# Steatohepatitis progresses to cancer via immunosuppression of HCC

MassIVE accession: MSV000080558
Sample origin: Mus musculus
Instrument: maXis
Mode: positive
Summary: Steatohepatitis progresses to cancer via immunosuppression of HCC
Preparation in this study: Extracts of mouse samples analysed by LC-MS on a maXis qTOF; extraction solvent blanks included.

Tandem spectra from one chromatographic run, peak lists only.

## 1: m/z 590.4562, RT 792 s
≤ 4 % | 174.0946 587.4449 383.1830
4–15 % | 587.5416 575.4295 202.1248 587.5031 385.1970
15–50 % | 574.4249
> 50 % | 590.4567

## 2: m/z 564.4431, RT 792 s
4–15 % | 202.1215 562.4488 549.4205 520.3891 561.4869 188.1078 216.1387 217.1443
15–50 % | 548.4090
> 50 % | 564.4391

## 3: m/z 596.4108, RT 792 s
4–15 % | 512.3090 348.1616 444.2529 593.4684 594.6473 323.1481 187.0741
15–50 % | 204.1021 513.3199
> 50 % | 596.4106

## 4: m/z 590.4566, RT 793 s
≤ 4 % | 588.3903 587.4578
4–15 % | 575.4350 202.1241 188.1062 217.1435 576.4357 587.5438
15–50 % | 574.4247
> 50 % | 590.4579

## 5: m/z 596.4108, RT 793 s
15–50 % | 512.3120 593.4966 173.0848 513.3197 348.1631 310.3193 195.0660 430.3967
> 50 % | 204.1023 596.4142

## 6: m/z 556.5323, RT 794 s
4–15 % | 554.5137 539.5283 270.2756 264.2685 284.2865
15–50 % | 282.2767 536.5078 538.5254 300.2894
> 50 % | 556.5297

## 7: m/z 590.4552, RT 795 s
4–15 % | 587.5445 188.1033 588.5504 546.4008 217.1518
15–50 % | 574.4200 202.1232 576.4394 575.4260
> 50 % | 590.4585

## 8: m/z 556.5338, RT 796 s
15–50 % | 282.2782 538.5219 537.5026 300.2891 142.9376 252.2740 539.5161
> 50 % | 536.5009 264.2697 556.5350

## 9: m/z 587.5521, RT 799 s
4–15 % | 584.4451 575.4353 576.4353 202.1219 583.2617 308.1308
15–50 % | 584.5034 574.4233 585.4974
> 50 % | 587.5469

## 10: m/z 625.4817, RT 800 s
4–15 % | 622.4437 317.2134 352.8130 345.2374 622.5155 187.1097 623.5490 579.0505
15–50 % | 623.4709
> 50 % | 625.4866

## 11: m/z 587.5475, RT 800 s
≤ 4 % | 567.4776 195.0995 202.1220 95.0854 576.4384 294.1143
4–15 % | 585.5058 584.5015 574.4302
> 50 % | 587.5487

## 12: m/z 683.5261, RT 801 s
4–15 % | 681.4788 681.5502 546.4847 601.5172 300.2889 590.0293 680.4586 239.2282 681.4343
> 50 % | 683.5236

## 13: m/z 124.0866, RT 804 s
≤ 4 % | 123.0552 124.1631
4–15 % | 124.0404
15–50 % | 123.0934
> 50 % | 124.0861

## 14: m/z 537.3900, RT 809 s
4–15 % | 384.0901 264.2625 307.2356 129.0925 489.8069 262.1992 394.7345 119.0823 395.1064
> 50 % | 537.3906

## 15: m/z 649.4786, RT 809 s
4–15 % | 647.4411 647.5146 646.5175 204.1142 647.3652 584.4843 453.5078 232.9110 646.6071
> 50 % | 649.4802

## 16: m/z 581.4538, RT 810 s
4–15 % | 453.3684 578.4720 302.2141 454.3701 304.2305
15–50 % | 303.2275 581.4547 301.2122 164.9230
> 50 % | 452.3594

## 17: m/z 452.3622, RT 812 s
≤ 4 % | 383.9551 187.0244 115.9661
4–15 % | 158.9926 285.8180 432.4366 325.2890 298.2986 450.2367
> 50 % | 452.3599

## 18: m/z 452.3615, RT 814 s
4–15 % | 80.9496 243.1745 138.8532 412.3674 415.4226 382.3022 233.0965 450.3440 187.0366
> 50 % | 452.3634

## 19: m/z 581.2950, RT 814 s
4–15 % | 301.2179 164.9278 578.5688 304.2345 208.9230 578.4852 140.0797 250.2563
15–50 % | 453.3727
> 50 % | 452.3618

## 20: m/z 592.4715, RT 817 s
4–15 % | 589.4446 589.3948 589.5371 577.4469 372.8212 511.2838 142.9368
15–50 % | 590.4783 576.4378
> 50 % | 592.4689

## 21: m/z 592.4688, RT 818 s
4–15 % | 309.1459 574.4329 548.4082 202.1230 589.5599 549.4120
15–50 % | 590.4741 576.4438 577.4453
> 50 % | 592.4724

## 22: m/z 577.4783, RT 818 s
4–15 % | 575.4328 574.4730 575.3879 264.2711 334.2538
15–50 % | 164.9214 452.3555 321.2423 453.3597
> 50 % | 577.4766

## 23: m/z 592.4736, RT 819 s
≤ 4 % | 174.0942 186.0957
4–15 % | 576.4377 202.1221 548.4077 589.5493 577.4428 589.3807
> 50 % | 592.4713 590.4762

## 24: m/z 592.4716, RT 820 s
≤ 4 % | 575.4431
4–15 % | 577.4462 188.1059 548.4124 230.1572 589.3781 560.4218
15–50 % | 590.4748 576.4396
> 50 % | 592.4709

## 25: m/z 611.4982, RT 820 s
4–15 % | 282.3160 511.3969 608.4214 608.4636 608.7278 520.5952 177.1634
15–50 % | 609.4800 263.1595
> 50 % | 611.4982

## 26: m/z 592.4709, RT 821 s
4–15 % | 589.5555 548.4034 308.1216 577.4523 532.4062 202.1254 589.4585
15–50 % | 576.4365
> 50 % | 592.4719 590.4722

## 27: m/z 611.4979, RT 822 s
≤ 4 % | 282.3138
4–15 % | 609.4782 609.3502 609.4322 608.4180 101.0682 609.6780 471.3852 608.6724
> 50 % | 611.5012

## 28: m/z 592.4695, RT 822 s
4–15 % | 589.4491 142.9354 308.1288 549.4186 202.1292
15–50 % | 576.4360 548.4089 577.4475
> 50 % | 592.4726 590.4718

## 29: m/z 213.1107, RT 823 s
15–50 % | 170.0541
> 50 % | 213.1114

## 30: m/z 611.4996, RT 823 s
4–15 % | 282.3164 608.6642 609.4359 609.3973 608.4138 263.1602 511.4171 586.4718
15–50 % | 609.4792
> 50 % | 611.5032

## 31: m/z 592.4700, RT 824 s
4–15 % | 258.8863 142.9389 589.4636 589.5569 548.4149 577.4462 578.4373
15–50 % | 576.4417
> 50 % | 592.4727 590.4775

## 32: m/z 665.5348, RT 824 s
4–15 % | 663.4253 226.9534 662.5259 662.4175 662.9583 663.5221 633.7543 529.3577 378.1690
> 50 % | 665.5314

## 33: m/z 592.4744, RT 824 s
4–15 % | 202.1230 577.4542 512.2817 548.4118 282.1251 83.0845 310.3108
15–50 % | 590.4749 576.4405
> 50 % | 592.4707

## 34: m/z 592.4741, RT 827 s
4–15 % | 577.4417 546.4595 589.5406 534.4282 267.1600 202.1269 589.4637
15–50 % | 576.4401
> 50 % | 592.4741 590.4696

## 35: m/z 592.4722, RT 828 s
4–15 % | 589.4601 589.5484 217.1459 590.5425 142.9366 589.5040
15–50 % | 576.4396 590.4796 577.4484
> 50 % | 592.4740

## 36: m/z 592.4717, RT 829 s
4–15 % | 548.4000 217.1462 280.1179 578.4386 142.9398 589.5544
15–50 % | 576.4343 577.4418 590.4813
> 50 % | 592.4725

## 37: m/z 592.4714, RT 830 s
4–15 % | 589.5460 202.1208 578.4532 589.4037 142.9400 548.4065
15–50 % | 576.4390 590.4683 577.4509
> 50 % | 592.4709

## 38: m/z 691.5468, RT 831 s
≤ 4 % | 689.4713 364.8820 362.2706 545.4604 186.1217 288.9382
4–15 % | 688.5410 689.5465 687.5515
> 50 % | 691.5484

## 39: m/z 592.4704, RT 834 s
≤ 4 % | 590.4644 589.5569 576.3817
4–15 % | 577.4417 578.4529 217.1464 548.4100 202.1240
15–50 % | 576.4413
> 50 % | 592.4707

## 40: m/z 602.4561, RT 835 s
4–15 % | 293.1392 323.1483 599.5208 572.4200 600.4785 309.1323 88.0841
15–50 % | 321.1367 322.1440
> 50 % | 602.4527

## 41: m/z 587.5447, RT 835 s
4–15 % | 563.4232 310.1462 188.1015 225.1144 202.0772 217.1456
15–50 % | 577.4496 202.1246
> 50 % | 587.5511 576.4385

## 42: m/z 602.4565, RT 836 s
4–15 % | 322.1490 323.1505 599.5153 474.3099 516.3573 334.1447 446.2697 560.9949 162.9937
> 50 % | 602.4566

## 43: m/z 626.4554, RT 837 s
4–15 % | 610.4277 366.2025 351.1819 321.1703 623.4571 347.1696 371.1132 475.3000 611.4294
> 50 % | 626.4549

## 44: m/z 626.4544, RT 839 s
4–15 % | 610.4123 350.1740 351.1825 216.1377 353.2053 338.1749 366.2145 623.5078 149.1244
> 50 % | 626.4528

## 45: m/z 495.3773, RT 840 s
4–15 % | 158.9657 362.9318 426.1965 181.0058 492.4858 137.0934 175.0351 493.5445 492.4131
> 50 % | 495.3820

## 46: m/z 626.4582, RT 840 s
4–15 % | 610.4230 306.1469 366.2004 349.1657 562.5105 310.1421 496.3915 256.1368 347.2304
> 50 % | 626.4524

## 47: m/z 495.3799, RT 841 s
4–15 % | 221.0706 209.0771 280.8669 90.9765 493.2118 299.8838 207.0602 489.7962 158.9666
> 50 % | 495.3766

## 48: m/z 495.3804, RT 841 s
≤ 4 % | 218.9110 493.2777 226.9585
4–15 % | 167.0960 453.3288 327.2277 208.1093 465.7948
15–50 % | 158.9634
> 50 % | 495.3773

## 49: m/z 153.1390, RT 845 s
4–15 % | 126.0645
> 50 % | 153.1391

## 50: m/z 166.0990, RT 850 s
4–15 % | 84.0452 123.0891 108.0574
15–50 % | 124.0887 148.0927 125.0808
> 50 % | 166.0971

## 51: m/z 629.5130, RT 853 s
4–15 % | 226.9542 616.4677 158.9682 615.4784 162.9932 326.8803 116.9931 325.2301 149.0956
> 50 % | 629.5120

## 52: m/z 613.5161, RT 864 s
4–15 % | 285.0038 364.3165 254.2843 611.3207 109.1025
15–50 % | 610.5173 611.5046 304.7178 473.3819
> 50 % | 613.5141

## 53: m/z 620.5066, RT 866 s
4–15 % | 605.4753 617.5750 562.3519 602.4616 188.1096 483.2806
15–50 % | 604.4675 576.4326 202.1267
> 50 % | 620.5038

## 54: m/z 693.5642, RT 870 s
≤ 4 % | 216.9188 365.7510 690.5417 269.9395 353.2667 680.7100 690.9680 689.4496
4–15 % | 226.9464
> 50 % | 693.5622

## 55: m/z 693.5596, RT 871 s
≤ 4 % | 101.0687 415.2819 528.5759 558.8469 559.5118 102.0742 437.3297 637.8262
4–15 % | 691.4603
> 50 % | 693.5601

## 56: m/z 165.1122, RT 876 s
4–15 % | 124.0882 125.0802 108.0092 117.9616 139.0938 148.0846 107.0607 119.9732 123.0945
> 50 % | 165.1122

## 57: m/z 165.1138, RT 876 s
4–15 % | 83.0563 107.0619 125.1091 147.0934 118.9675 149.0941
15–50 % | 125.0814 148.0889
> 50 % | 165.1113 124.0888

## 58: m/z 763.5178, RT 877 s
≤ 4 % | 626.8187 252.8741 90.9760
4–15 % | 216.9229 693.5564 763.5184 362.9287 102.1275
15–50 % | 226.9516
> 50 % | 101.0705

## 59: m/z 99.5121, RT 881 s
≤ 4 % | 92.9456
4–15 % | 97.0964 92.9999 88.8963 74.9365 96.0084
15–50 % | 89.0026
> 50 % | 97.0099 88.0039

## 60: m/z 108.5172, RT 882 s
4–15 % | 95.8860
15–50 % | 86.0063 88.0042 100.0145 96.0117 106.0111 107.0147
> 50 % | 98.0138 87.0056 97.0113

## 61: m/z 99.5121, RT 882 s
≤ 4 % | 92.9487
4–15 % | 89.0027 87.0041 78.9988 96.0071
15–50 % | 98.0047
> 50 % | 97.0094 88.0045

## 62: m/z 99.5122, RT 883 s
4–15 % | 96.0093 98.0095 79.0023 77.9988
15–50 % | 87.0041 88.0042
> 50 % | 97.0095

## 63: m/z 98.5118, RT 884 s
≤ 4 % | 88.9981 96.1094
4–15 % | 88.0038 82.9976 86.9829
15–50 % | 97.0099 77.9988 86.0055
> 50 % | 96.0089 87.0041

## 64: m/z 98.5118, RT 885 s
4–15 % | 77.9985 97.0098 95.0118 88.0063 90.9472
15–50 % | 86.0067
> 50 % | 87.0038 96.0093

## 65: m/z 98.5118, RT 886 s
4–15 % | 77.9984 95.0115 97.0096 86.0056 90.9468
> 50 % | 87.0038 96.0088

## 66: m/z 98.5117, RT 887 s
4–15 % | 86.0059 77.9976 90.9485 95.0104 88.0040
> 50 % | 87.0037 96.0092

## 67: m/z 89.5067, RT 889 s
4–15 % | 86.0064 77.9979
> 50 % | 87.0037

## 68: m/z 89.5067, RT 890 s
4–15 % | 86.0060 77.9980
> 50 % | 87.0039

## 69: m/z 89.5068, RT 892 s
4–15 % | 86.0056 77.9988
> 50 % | 87.0039

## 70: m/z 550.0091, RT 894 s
4–15 % | 525.9902 527.9929 527.4955 538.4971 537.0026 526.4993 529.4982 115.9603
15–50 % | 133.9704
> 50 % | 526.9910

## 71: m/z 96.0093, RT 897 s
4–15 % | 90.9473 85.0059 94.0674 91.9470 74.9375
15–50 % | 96.0081 86.0058 77.0031 88.9535
> 50 % | 87.0047

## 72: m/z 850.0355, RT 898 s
15–50 % | 675.9722 564.9547 655.9823 254.9781 809.0225 357.9501 494.1229 487.7468
> 50 % | 808.0010 850.0482
